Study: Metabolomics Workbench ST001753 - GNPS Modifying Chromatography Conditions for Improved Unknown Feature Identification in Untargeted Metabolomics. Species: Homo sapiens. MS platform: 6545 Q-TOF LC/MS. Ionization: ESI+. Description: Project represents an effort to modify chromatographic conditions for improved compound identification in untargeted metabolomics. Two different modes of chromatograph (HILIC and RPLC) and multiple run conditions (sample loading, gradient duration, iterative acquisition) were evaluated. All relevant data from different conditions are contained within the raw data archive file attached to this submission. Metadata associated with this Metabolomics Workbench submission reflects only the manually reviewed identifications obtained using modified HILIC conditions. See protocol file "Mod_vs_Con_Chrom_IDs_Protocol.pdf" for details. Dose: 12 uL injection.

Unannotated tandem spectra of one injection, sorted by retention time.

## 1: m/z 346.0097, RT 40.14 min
45.0339 / 0.089
112.0984 / 1.000
114.1106 / 0.071
125.9839 / 0.071
132.0015 / 0.073
142.0163 / 0.082
154.0156 / 0.142
168.0323 / 0.229
186.0065 / 0.203
186.0437 / 0.119
187.0555 / 0.082
199.0147 / 0.195
212.0219 / 0.445
243.0051 / 0.115
258.0286 / 0.557
259.0358 / 0.160
273.9598 / 0.090
303.0275 / 0.075

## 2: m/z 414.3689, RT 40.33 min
45.0455 / 1.000
45.0714 / 0.018
57.0685 / 0.030
59.0616 / 0.074
89.0574 / 0.118
100.1092 / 0.072
103.0726 / 0.052
119.0840 / 0.305
140.0943 / 0.148
177.1251 / 0.027
237.1053 / 0.074
279.8201 / 0.034
281.1359 / 0.048
291.2218 / 0.039
293.1982 / 0.031
297.1795 / 0.046
353.3137 / 0.029
397.1683 / 0.033

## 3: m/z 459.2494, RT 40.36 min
45.0454 / 1.000
59.0608 / 0.146
119.0863 / 0.191
120.0832 / 0.053
133.0873 / 0.023
219.1361 / 0.074
328.9734 / 0.049
361.2928 / 0.020
371.1965 / 0.050
385.1790 / 0.087
397.2971 / 0.044
415.2061 / 0.013
441.8009 / 0.023
459.2560 / 0.105

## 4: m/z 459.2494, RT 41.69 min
45.0450 / 1.000
119.0828 / 0.048
214.1437 / 0.080
241.0125 / 0.080
260.1832 / 0.011
277.1035 / 0.066
361.0209 / 0.387
362.0150 / 0.119
367.8046 / 0.045
368.7937 / 0.015
369.2015 / 0.023
376.8135 / 0.013
402.8507 / 0.048
413.8000 / 0.044
417.8423 / 0.070
441.7937 / 0.044
446.8674 / 0.084
459.2449 / 0.022

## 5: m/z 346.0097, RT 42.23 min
70.0649 / 0.227
112.0992 / 1.000
113.1058 / 0.274
125.9874 / 0.242
158.9972 / 0.249
168.0349 / 0.279
171.0019 / 0.210
186.0418 / 0.380
187.0498 / 0.258
197.0364 / 0.290
199.0144 / 0.233
212.0239 / 0.161
214.0377 / 0.207
243.0066 / 0.197
258.0295 / 0.869
302.0144 / 0.164
303.0243 / 0.219
328.9008 / 0.161

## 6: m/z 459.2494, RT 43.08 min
45.0458 / 1.000
71.0720 / 0.071
74.0938 / 0.038
111.0473 / 0.030
119.0847 / 0.160
132.0342 / 0.036
161.1158 / 0.018
161.1310 / 0.021
167.0984 / 0.053
185.1512 / 0.057
209.1066 / 0.048
227.2115 / 0.019
245.1438 / 0.032
321.1242 / 0.015
361.0183 / 0.279
436.3052 / 0.010
441.8049 / 0.051

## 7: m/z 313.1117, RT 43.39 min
91.0527 / 0.044
129.0667 / 0.030
137.0291 / 0.051
152.0411 / 0.070
159.1125 / 0.043
178.0622 / 0.042
182.0376 / 0.028
187.1083 / 0.084
195.9382 / 0.051
206.0868 / 0.026
209.0970 / 0.109
225.0797 / 0.065
254.1392 / 0.059
255.1063 / 0.147
269.1184 / 0.048
271.1690 / 0.083
296.0905 / 0.026
313.1098 / 1.000

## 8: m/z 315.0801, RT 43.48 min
45.0456 / 0.289
45.0718 / 0.013
71.0829 / 0.046
138.0552 / 0.044
163.1048 / 0.039
182.0416 / 0.149
209.0935 / 0.145
209.1452 / 0.008
257.0719 / 0.047
257.0984 / 0.050
270.1083 / 0.048
280.1340 / 0.055
315.0771 / 1.000

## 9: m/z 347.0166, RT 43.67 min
45.0327 / 0.227
112.0988 / 0.238
113.1058 / 1.000
113.9943 / 0.264
169.0431 / 0.207
187.0504 / 0.613
188.0549 / 0.245
195.0195 / 0.748
197.0355 / 0.896
199.0112 / 0.336
213.0303 / 0.220
214.9403 / 0.198
215.0470 / 0.985
241.0255 / 0.198
259.0333 / 0.450
285.0170 / 0.573
303.0295 / 0.728
347.0204 / 0.504

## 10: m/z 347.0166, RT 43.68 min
97.0648 / 0.502
113.1060 / 1.000
144.0027 / 0.301
155.0266 / 0.516
169.0398 / 0.404
171.0576 / 0.352
187.0504 / 0.827
197.0362 / 0.834
200.0346 / 0.305
213.0312 / 0.426
215.0416 / 0.364
224.9956 / 0.424
243.0035 / 0.356
244.0071 / 0.273
259.0379 / 0.957
285.0077 / 0.553
303.0277 / 0.850
347.0183 / 0.600

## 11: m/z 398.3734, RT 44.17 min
45.0448 / 1.000
45.0724 / 0.020
66.0133 / 0.039
95.0849 / 0.125
112.0744 / 0.259
149.1314 / 0.253
196.1594 / 0.086
196.1853 / 0.019
267.1245 / 0.117
280.2011 / 0.117
296.2735 / 0.036
352.0925 / 0.154
354.3147 / 0.169

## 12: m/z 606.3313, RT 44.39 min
110.0709 / 0.122
115.0853 / 0.025
166.0612 / 0.319
175.1191 / 0.024
223.1570 / 0.093
234.1230 / 0.196
235.1213 / 0.038
251.1490 / 0.608
252.1531 / 0.079
296.1503 / 0.028
437.2308 / 0.089
549.7855 / 0.281
550.2908 / 0.169
550.7908 / 0.037
566.2705 / 0.029
597.3244 / 0.044
597.8303 / 0.026
606.3301 / 1.000

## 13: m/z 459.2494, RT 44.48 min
45.0456 / 1.000
89.0597 / 0.045
119.0846 / 0.160
121.0506 / 0.013
125.1314 / 0.042
135.0788 / 0.108
140.1392 / 0.024
157.1331 / 0.016
189.1306 / 0.047
361.0176 / 0.116
368.8035 / 0.073
380.2832 / 0.015
413.8056 / 0.013
415.2146 / 0.019

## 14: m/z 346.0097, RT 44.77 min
74.0612 / 0.178
91.0637 / 0.178
112.0993 / 1.000
154.0188 / 0.125
157.0161 / 0.148
168.0359 / 0.426
186.0082 / 0.465
186.0440 / 0.182
197.0361 / 0.176
199.0164 / 0.415
212.0260 / 0.302
215.0425 / 0.186
243.0042 / 0.221
258.0289 / 0.586
259.0355 / 0.222
302.0170 / 0.229
303.0278 / 0.363
328.3200 / 0.134

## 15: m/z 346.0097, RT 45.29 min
111.0894 / 0.186
112.1000 / 1.000
113.1054 / 0.250
138.9953 / 0.155
142.0167 / 0.200
143.0021 / 0.140
154.0199 / 0.182
168.0359 / 0.264
186.0072 / 0.209
196.0213 / 0.157
199.0181 / 0.325
212.0215 / 0.630
213.0318 / 0.158
243.0031 / 0.149
258.0271 / 0.955
259.0360 / 0.260
284.0026 / 0.147
303.0266 / 0.448

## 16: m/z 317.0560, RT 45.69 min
88.0766 / 0.040
110.0696 / 0.034
121.1022 / 0.031
124.0830 / 0.036
156.0728 / 0.048
169.0565 / 0.025
183.0713 / 0.066
199.0292 / 0.018
202.0988 / 0.019
213.0435 / 0.262
213.8075 / 0.022
238.1157 / 0.025
243.0573 / 0.109
255.0533 / 0.026
258.0335 / 0.057
271.0482 / 0.883
299.0467 / 0.227
317.0544 / 1.000

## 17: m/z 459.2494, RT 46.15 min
45.0455 / 1.000
59.0607 / 0.123
119.0844 / 0.134
127.0715 / 0.038
135.0787 / 0.052
137.0883 / 0.021
242.1745 / 0.010
255.0621 / 0.043
272.2568 / 0.024
385.1606 / 0.039
387.1076 / 0.026
405.1434 / 0.022
415.2174 / 0.039
441.7991 / 0.040
442.9510 / 0.048

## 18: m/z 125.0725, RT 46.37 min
42.0343 / 1.000
56.0506 / 0.142
58.0654 / 0.038
80.0476 / 0.091
84.0434 / 0.743
96.0676 / 0.094
109.0710 / 0.031
125.0721 / 0.416

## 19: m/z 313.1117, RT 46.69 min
45.0450 / 0.232
123.0545 / 0.056
124.0494 / 0.041
158.0900 / 0.085
164.8731 / 0.062
181.0561 / 0.200
181.0921 / 0.106
182.0397 / 0.107
194.0851 / 0.063
252.1103 / 0.076
254.0911 / 0.099
254.1381 / 0.067
255.1051 / 0.160
263.0603 / 0.102
269.1212 / 0.038
270.1077 / 0.076
273.1711 / 0.068
313.1107 / 1.000

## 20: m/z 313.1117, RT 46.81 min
123.0499 / 0.057
149.0205 / 0.061
152.0712 / 0.116
177.0861 / 0.066
179.9557 / 0.095
181.8960 / 0.041
182.0394 / 0.087
196.9581 / 0.078
197.1005 / 0.064
201.0826 / 0.093
230.1364 / 0.044
251.0991 / 0.056
252.1334 / 0.124
254.0945 / 0.076
255.0977 / 0.067
256.0852 / 0.112
270.1022 / 0.039
313.1099 / 1.000

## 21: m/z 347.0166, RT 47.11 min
45.0459 / 0.187
70.0636 / 0.119
89.0607 / 0.103
113.1061 / 0.573
154.0197 / 0.180
171.0563 / 0.162
186.0426 / 0.152
187.0515 / 1.000
187.9963 / 0.099
197.0352 / 0.411
213.0301 / 0.437
214.0429 / 0.098
215.0438 / 0.321
230.9990 / 0.191
259.0352 / 0.221
285.0104 / 0.114
286.9984 / 0.118
303.0302 / 0.328

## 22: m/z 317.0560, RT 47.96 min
130.0080 / 0.093
152.0801 / 0.072
166.0943 / 0.047
169.0567 / 0.149
198.0873 / 0.040
206.0882 / 0.065
213.0452 / 0.175
214.0427 / 0.042
222.0804 / 0.044
229.0401 / 0.052
229.1382 / 0.068
243.0541 / 0.038
255.0519 / 0.040
257.2654 / 0.100
264.0954 / 0.059
271.0509 / 1.000
299.0434 / 0.121
317.0541 / 0.990

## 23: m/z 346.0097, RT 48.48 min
56.0494 / 0.223
88.0734 / 0.134
98.9764 / 0.322
110.9773 / 0.207
112.0995 / 0.783
113.1035 / 0.173
139.9994 / 0.174
141.1005 / 0.157
143.0042 / 0.399
158.9969 / 0.149
186.0096 / 0.501
186.0446 / 0.441
199.0128 / 0.252
212.0200 / 0.252
229.2159 / 0.278
243.0033 / 0.360
258.0293 / 1.000
303.0290 / 0.381

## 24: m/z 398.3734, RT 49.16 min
45.0451 / 1.000
95.0835 / 0.035
112.9104 / 0.027
123.0826 / 0.031
151.1017 / 0.018
168.1365 / 0.104
193.0499 / 0.021
200.0827 / 0.034
203.0262 / 0.061
235.2009 / 0.024
299.8458 / 0.068
312.3670 / 0.030
316.1759 / 0.013
327.2306 / 0.141
327.2666 / 0.021
338.9458 / 0.081

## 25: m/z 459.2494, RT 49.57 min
45.0202 / 0.075
45.0324 / 0.148
45.0456 / 1.000
119.0828 / 0.128
147.0643 / 0.021
223.9708 / 0.015
252.1571 / 0.044
255.1146 / 0.030
346.9775 / 0.033
361.0206 / 0.114
362.0208 / 0.022
367.7879 / 0.074
367.8263 / 0.011
398.8075 / 0.091
415.2120 / 0.135
416.2161 / 0.054
441.7946 / 0.056

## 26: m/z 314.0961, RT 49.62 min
45.0454 / 0.023
59.0592 / 0.083
72.0823 / 0.083
96.0668 / 0.015
136.0290 / 0.029
143.0820 / 0.082
153.0234 / 0.056
154.0110 / 0.034
181.0568 / 0.048
197.0493 / 0.026
197.9792 / 0.109
210.0861 / 0.055
255.0759 / 0.025
256.0879 / 0.132
256.1127 / 0.072
257.0678 / 0.009
270.0992 / 0.022
314.0969 / 1.000

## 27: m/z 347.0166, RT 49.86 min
45.0448 / 0.208
61.0473 / 0.274
112.0990 / 0.240
113.1058 / 0.601
153.0107 / 0.162
155.0294 / 0.208
165.1239 / 0.172
169.0374 / 0.202
171.0569 / 0.623
172.0637 / 0.179
187.0514 / 0.924
197.0353 / 1.000
199.0199 / 0.259
215.0462 / 0.209
241.0245 / 0.675
243.0075 / 0.201
285.0184 / 0.250
304.0223 / 0.172

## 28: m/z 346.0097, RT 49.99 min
112.1002 / 1.000
113.1061 / 0.281
122.0800 / 0.149
139.0915 / 0.181
142.9902 / 0.252
157.0955 / 0.151
168.0318 / 0.401
169.0414 / 0.449
183.9904 / 0.148
186.0438 / 0.288
199.0145 / 0.486
212.0268 / 0.163
213.0317 / 0.212
214.0398 / 0.279
215.0472 / 0.281
243.0041 / 0.246
258.0266 / 0.548
303.0279 / 0.214

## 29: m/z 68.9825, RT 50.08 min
41.0124 / 0.332
42.0338 / 1.000
68.9798 / 0.392

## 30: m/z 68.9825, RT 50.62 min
41.0405 / 0.885
42.0336 / 1.000
43.7589 / 0.267

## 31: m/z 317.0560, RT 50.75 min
95.0845 / 0.044
169.0525 / 0.108
199.0689 / 0.024
200.0650 / 0.063
213.0435 / 0.448
243.0520 / 0.097
256.2605 / 0.030
271.0492 / 1.000
272.0502 / 0.037
299.0425 / 0.268
300.1101 / 0.013
317.0548 / 0.886

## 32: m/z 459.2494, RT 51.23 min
45.0452 / 1.000
46.0483 / 0.148
119.0559 / 0.014
119.0848 / 0.141
132.0640 / 0.099
135.0782 / 0.199
141.0888 / 0.046
155.1079 / 0.115
281.1273 / 0.044
386.8514 / 0.111
419.0075 / 0.017
442.3245 / 0.088

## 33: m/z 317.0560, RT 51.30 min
42.0335 / 0.029
59.0485 / 0.082
93.0684 / 0.073
97.0343 / 0.027
102.0899 / 0.032
169.0465 / 0.030
179.1025 / 0.013
184.1193 / 0.040
213.0467 / 0.186
214.0464 / 0.037
228.9872 / 0.016
229.0419 / 0.038
240.8941 / 0.019
243.0579 / 0.072
271.0483 / 0.701
272.0424 / 0.015
299.0431 / 0.305
317.0551 / 1.000

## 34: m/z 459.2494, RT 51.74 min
45.0457 / 1.000
59.0596 / 0.149
119.0864 / 0.338
119.1459 / 0.035
157.0806 / 0.032
174.1948 / 0.020
214.1428 / 0.025
281.1330 / 0.059
291.1071 / 0.088
349.8229 / 0.046
360.0109 / 0.073
379.2932 / 0.026
415.2152 / 0.040
423.2888 / 0.098
423.3383 / 0.012
441.7883 / 0.067
442.3167 / 0.024
443.2448 / 0.012

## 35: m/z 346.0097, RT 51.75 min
112.0980 / 0.797
121.0984 / 0.259
124.9912 / 0.375
131.0027 / 0.322
143.0025 / 0.444
168.0318 / 0.789
183.9913 / 0.404
186.0072 / 0.267
186.0431 / 0.254
187.0542 / 0.299
197.0363 / 0.704
198.0077 / 0.316
199.0161 / 0.413
200.9653 / 0.312
212.0191 / 0.948
243.0052 / 0.443
258.0305 / 1.000
303.0294 / 0.597

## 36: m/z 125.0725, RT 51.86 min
42.0340 / 1.000
42.0581 / 0.029
68.9824 / 0.110
84.0453 / 0.385
84.0620 / 0.178
108.0796 / 0.184
108.1178 / 0.011
109.0756 / 0.025
125.0712 / 0.529

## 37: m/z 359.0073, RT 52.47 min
114.0531 / 0.134
137.0580 / 0.135
143.0793 / 0.214
177.0861 / 0.544
207.0962 / 0.214
229.0885 / 0.144
243.0042 / 0.095
243.0378 / 0.182
247.0897 / 0.282
248.0920 / 0.220
254.9941 / 0.145
269.0090 / 0.114
282.1775 / 0.131
298.9796 / 0.222
312.9997 / 0.628
315.0152 / 0.094
331.9365 / 0.177
359.0078 / 1.000

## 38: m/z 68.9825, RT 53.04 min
41.0388 / 0.901
42.0344 / 1.000

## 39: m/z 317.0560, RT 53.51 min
125.0598 / 0.051
213.0414 / 0.167
231.0454 / 0.043
243.0535 / 0.047
256.2182 / 0.120
271.0482 / 0.938
272.0554 / 0.029
299.0410 / 0.123
317.0544 / 1.000

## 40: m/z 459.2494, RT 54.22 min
45.0453 / 1.000
45.0687 / 0.010
97.0625 / 0.235
100.1142 / 0.103
119.0830 / 0.125
135.0804 / 0.038
267.1509 / 0.130
347.1766 / 0.217
347.2532 / 0.012
374.9545 / 0.105
399.8847 / 0.141
403.2365 / 0.155
414.3999 / 0.092
442.7795 / 0.094
442.8049 / 0.056

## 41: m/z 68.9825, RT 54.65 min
41.2610 / 0.021
42.0340 / 1.000
42.0714 / 0.013

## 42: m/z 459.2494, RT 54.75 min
45.0451 / 1.000
46.0474 / 0.048
100.1117 / 0.069
119.0844 / 0.208
128.1396 / 0.038
171.1025 / 0.133
214.1407 / 0.073
219.2069 / 0.051
224.8126 / 0.012
242.9499 / 0.026
372.8801 / 0.048
387.1150 / 0.064
416.2084 / 0.051
423.8499 / 0.061
441.8077 / 0.072
441.9048 / 0.015

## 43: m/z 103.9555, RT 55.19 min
45.0344 / 0.530
58.0664 / 0.528
62.9291 / 1.000
72.0793 / 0.706

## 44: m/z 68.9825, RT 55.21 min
42.0340 / 1.000

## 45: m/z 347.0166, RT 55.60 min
45.0447 / 0.729
57.0723 / 0.165
113.1072 / 0.521
153.0106 / 0.136
184.9910 / 0.146
187.0122 / 0.231
187.0517 / 0.644
195.0211 / 0.236
209.1118 / 0.121
215.0444 / 0.806
215.2438 / 0.096
241.0240 / 0.161
257.0242 / 0.121
259.0334 / 0.708
264.8096 / 0.229
274.2450 / 0.329
298.3070 / 0.234
303.0234 / 1.000

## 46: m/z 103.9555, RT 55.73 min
45.0345 / 1.000
58.0669 / 0.332
72.0810 / 0.271

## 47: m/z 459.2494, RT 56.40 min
45.0451 / 1.000
59.0604 / 0.047
89.0606 / 0.160
119.0834 / 0.152
123.0390 / 0.021
127.0363 / 0.063
135.0799 / 0.024
149.0961 / 0.066
181.0825 / 0.013
328.9981 / 0.013
374.0359 / 0.019
412.8941 / 0.016
442.7913 / 0.012

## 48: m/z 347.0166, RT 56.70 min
112.0961 / 0.234
113.1081 / 1.000
123.0771 / 0.086
133.0838 / 0.147
143.0109 / 0.173
153.0071 / 0.177
169.0354 / 0.153
182.9835 / 0.338
187.0133 / 0.076
187.0522 / 0.899
195.0210 / 0.223
197.0347 / 0.479
215.0464 / 0.312
241.0228 / 0.272
259.0351 / 0.421
285.0113 / 0.105
303.0235 / 0.368
347.0140 / 0.596

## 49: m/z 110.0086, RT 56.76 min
68.9814 / 1.000
69.0046 / 0.032
93.0445 / 0.152

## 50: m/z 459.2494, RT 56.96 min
45.0454 / 1.000
57.0343 / 0.012
107.0847 / 0.070
119.0864 / 0.282
135.0823 / 0.103
136.0807 / 0.015
197.0813 / 0.098
277.8010 / 0.025
286.0540 / 0.013
295.9756 / 0.052
309.1349 / 0.030
339.9698 / 0.023
361.0182 / 0.017
367.8449 / 0.026
368.9153 / 0.059
425.3249 / 0.032
441.8068 / 0.044

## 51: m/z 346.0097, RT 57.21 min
70.0657 / 0.162
89.0605 / 0.363
112.0997 / 1.000
112.9898 / 0.151
113.1063 / 0.176
154.0155 / 0.227
168.0320 / 0.474
187.0517 / 0.446
195.0183 / 0.257
197.0368 / 0.350
199.0154 / 0.269
211.0164 / 0.153
212.0224 / 0.223
214.0603 / 0.417
215.0471 / 0.277
258.0270 / 0.640
298.3085 / 0.244
303.0264 / 0.214

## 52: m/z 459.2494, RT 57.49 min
45.0456 / 1.000
45.0737 / 0.017
119.0857 / 0.215
120.0860 / 0.049
135.0788 / 0.083
214.1427 / 0.015
233.9505 / 0.122
282.1468 / 0.033
339.0357 / 0.040
340.0163 / 0.040
363.3077 / 0.035
415.2075 / 0.016

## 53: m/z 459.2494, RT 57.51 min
45.0453 / 1.000
81.0321 / 0.022
110.1383 / 0.011
119.0840 / 0.365
120.0900 / 0.075
129.0549 / 0.012
169.0877 / 0.089
200.8596 / 0.051
209.1160 / 0.020
243.0969 / 0.028
361.0179 / 0.139
441.8036 / 0.042
442.2567 / 0.015

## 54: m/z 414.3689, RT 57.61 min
41.0391 / 0.035
45.0454 / 1.000
69.0322 / 0.027
114.0904 / 0.054
116.0639 / 0.054
119.0864 / 0.542
133.0876 / 0.068
135.0786 / 0.192
165.1266 / 0.030
223.1301 / 0.034
257.1465 / 0.019
273.2477 / 0.090
290.2868 / 0.024
306.9821 / 0.039
354.1353 / 0.021
367.7949 / 0.030
397.1358 / 0.070

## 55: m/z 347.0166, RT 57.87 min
45.0457 / 0.161
113.1072 / 1.000
128.0153 / 0.128
135.0772 / 0.101
139.9924 / 0.149
153.0070 / 0.099
171.0180 / 0.094
173.9857 / 0.111
187.0518 / 0.498
197.0355 / 0.187
201.9731 / 0.103
215.0479 / 0.597
243.0006 / 0.248
257.0214 / 0.216
259.0327 / 0.438
285.0165 / 0.144
302.2464 / 0.140
303.0240 / 0.469

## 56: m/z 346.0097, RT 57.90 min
45.0453 / 0.238
112.0994 / 1.000
113.1052 / 0.295
143.0006 / 0.174
186.0453 / 0.223
187.0512 / 0.318
197.0005 / 0.161
199.0163 / 0.328
200.9705 / 0.152
212.0230 / 0.439
213.0257 / 0.140
214.0602 / 0.307
219.9853 / 0.149
241.0250 / 0.164
249.1798 / 0.232
258.0287 / 0.441
259.0367 / 0.230
293.1349 / 0.161

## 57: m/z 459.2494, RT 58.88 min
45.0449 / 1.000
74.0973 / 0.121
85.0491 / 0.017
100.1122 / 0.038
104.0795 / 0.042
119.0865 / 0.143
135.0814 / 0.043
180.8894 / 0.023
214.1398 / 0.022
361.0167 / 0.119
362.0119 / 0.012
367.8182 / 0.076
369.9727 / 0.065
377.3249 / 0.014
379.0176 / 0.051
380.0079 / 0.025
414.1954 / 0.078
441.7953 / 0.032

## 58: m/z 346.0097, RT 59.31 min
107.0847 / 0.377
112.0993 / 0.795
113.1045 / 0.567
140.0016 / 0.570
168.0337 / 0.416
171.0573 / 0.543
186.0337 / 0.499
187.0504 / 0.411
195.0161 / 0.375
197.0358 / 0.341
199.0152 / 0.897
212.0241 / 1.000
212.0424 / 0.580
214.0383 / 0.385
215.0453 / 0.472
243.0002 / 0.463
258.0307 / 0.973
302.0207 / 0.366

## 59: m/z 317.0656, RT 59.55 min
125.0370 / 0.051
139.0837 / 0.046
141.1006 / 0.048
157.0944 / 0.062
182.0396 / 0.046
183.0707 / 0.043
184.0493 / 0.099
209.0565 / 0.067
213.0453 / 0.407
227.0599 / 0.174
243.0529 / 0.169
257.0758 / 0.082
258.0693 / 0.089
259.0765 / 0.163
271.0504 / 1.000
272.0578 / 0.051
273.0882 / 0.054
299.0484 / 0.260

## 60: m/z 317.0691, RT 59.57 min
66.0316 / 0.028
106.0850 / 0.044
135.0893 / 0.043
144.0397 / 0.043
149.0572 / 0.043
169.0623 / 0.037
184.0424 / 0.027
211.0733 / 0.031
213.0454 / 0.389
234.1279 / 0.043
240.0694 / 0.043
255.0569 / 0.062
257.0716 / 0.077
259.0791 / 0.093
271.0499 / 1.000
272.0532 / 0.115
281.2660 / 0.036
299.0440 / 0.131

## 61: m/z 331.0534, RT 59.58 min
57.0337 / 1.000
57.0712 / 0.770
95.0841 / 0.272
97.0671 / 0.760
97.1100 / 0.053
109.0645 / 0.059
109.1000 / 0.018
199.0747 / 0.046
207.0434 / 0.547
207.0866 / 0.038
211.1622 / 0.192
215.0294 / 0.032
229.0622 / 0.352
229.1235 / 0.015
286.9914 / 0.138
312.3210 / 0.584
312.3754 / 0.036

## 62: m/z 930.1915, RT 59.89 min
293.0957 / 1.000
294.0955 / 0.077
505.0717 / 0.012
638.0972 / 0.275
639.0952 / 0.118

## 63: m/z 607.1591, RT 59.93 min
99.0918 / 0.015
160.0588 / 0.036
226.0773 / 0.032
293.0975 / 0.108
315.0667 / 1.000
316.0658 / 0.161

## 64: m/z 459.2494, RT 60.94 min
45.0453 / 1.000
45.0703 / 0.014
119.0843 / 0.178
121.0518 / 0.025
133.0627 / 0.136
133.0950 / 0.016
145.0511 / 0.012
181.0822 / 0.088
182.9734 / 0.060
197.1122 / 0.034
281.1299 / 0.013
284.0660 / 0.058
309.1678 / 0.064
397.1964 / 0.041
415.2000 / 0.013
441.3743 / 0.033
442.2109 / 0.013
459.2492 / 0.088

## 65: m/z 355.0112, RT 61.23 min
83.0834 / 0.219
84.0670 / 0.238
97.0741 / 0.131
113.0579 / 0.167
135.9703 / 0.126
142.0737 / 0.107
143.0813 / 0.136
160.0630 / 0.135
169.0974 / 0.108
195.9535 / 0.127
201.0874 / 0.193
247.0936 / 0.544
250.9959 / 0.180
255.1343 / 0.127
265.0123 / 0.345
294.9868 / 1.000
309.0036 / 0.748
310.0794 / 0.107

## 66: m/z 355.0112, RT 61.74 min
90.0547 / 0.063
98.0855 / 0.054
143.0822 / 0.271
160.0633 / 0.126
171.9862 / 0.058
183.1448 / 0.046
184.1289 / 0.066
187.0699 / 0.119
201.0826 / 0.103
203.1003 / 0.082
204.9955 / 0.093
241.0048 / 0.060
247.0904 / 0.420
250.9963 / 0.066
294.9924 / 0.280
309.0036 / 0.695
336.9966 / 0.089
355.0103 / 1.000

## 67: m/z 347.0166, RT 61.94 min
112.0984 / 0.108
113.1063 / 0.871
136.0575 / 0.127
153.0096 / 0.289
169.0415 / 0.431
171.0603 / 0.337
187.0511 / 0.521
188.0509 / 0.234
197.0356 / 1.000
215.0440 / 0.119
218.1871 / 0.109
230.0053 / 0.177
242.0186 / 0.160
259.0360 / 0.672
284.0219 / 0.110
285.0156 / 0.610
303.0262 / 0.888
347.0157 / 0.691

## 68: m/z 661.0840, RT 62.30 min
45.0461 / 0.021
85.1007 / 0.006
109.9353 / 0.009
160.0541 / 0.009
177.1125 / 0.028
224.9854 / 0.006
264.0395 / 0.007
265.1542 / 0.006
315.0785 / 0.018
368.9991 / 0.106
411.3771 / 0.016
417.1997 / 0.011
438.0470 / 0.005
502.0279 / 0.010
528.0406 / 0.047
603.0734 / 0.009
643.0610 / 0.022
661.0797 / 1.000

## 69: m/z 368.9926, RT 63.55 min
112.9223 / 0.021
225.9704 / 0.029
236.9851 / 0.016
237.9694 / 0.037
252.9802 / 0.018
263.0033 / 0.020
278.9965 / 0.017
281.0113 / 0.128
282.9897 / 0.018
295.9666 / 0.020
308.9693 / 0.111
316.9832 / 0.036
323.9941 / 0.100
324.9995 / 0.082
338.9780 / 0.066
339.9864 / 0.051
345.9859 / 0.017
368.9912 / 1.000

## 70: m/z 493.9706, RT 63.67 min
70.0642 / 0.254
113.0549 / 0.052
118.1202 / 0.037
155.0782 / 0.042
214.9171 / 0.045
215.9482 / 0.036
317.1479 / 0.063
324.9302 / 0.115
331.1277 / 0.036
344.1988 / 0.055
357.1873 / 0.073
366.9390 / 0.073
400.1514 / 0.131
452.9448 / 1.000
453.4144 / 0.050
453.8263 / 0.033
456.7533 / 0.098
472.2540 / 0.062

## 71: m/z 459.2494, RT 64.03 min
45.0450 / 1.000
46.0476 / 0.066
97.0621 / 0.111
119.0887 / 0.028
135.0811 / 0.120
153.0503 / 0.044
260.0727 / 0.082
328.8966 / 0.069
344.8826 / 0.073
354.9391 / 0.124
365.1431 / 0.016
365.4117 / 0.012
395.9565 / 0.039
442.3897 / 0.074

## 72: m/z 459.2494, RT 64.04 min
45.0451 / 1.000
46.0658 / 0.043
88.0466 / 0.148
89.0592 / 0.017
97.0642 / 0.048
119.0856 / 0.097
163.0723 / 0.082
163.1036 / 0.012
197.0754 / 0.011
271.0918 / 0.014
271.2477 / 0.102
283.1111 / 0.039
312.8579 / 0.020
316.9270 / 0.021
350.8330 / 0.018
387.2077 / 0.018
387.9084 / 0.020

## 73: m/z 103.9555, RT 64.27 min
45.0572 / 0.115
60.0792 / 0.456
77.0147 / 1.000
77.0433 / 0.063

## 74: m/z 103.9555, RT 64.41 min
45.0358 / 0.932
45.0641 / 0.028
58.0632 / 0.164
60.0803 / 1.000
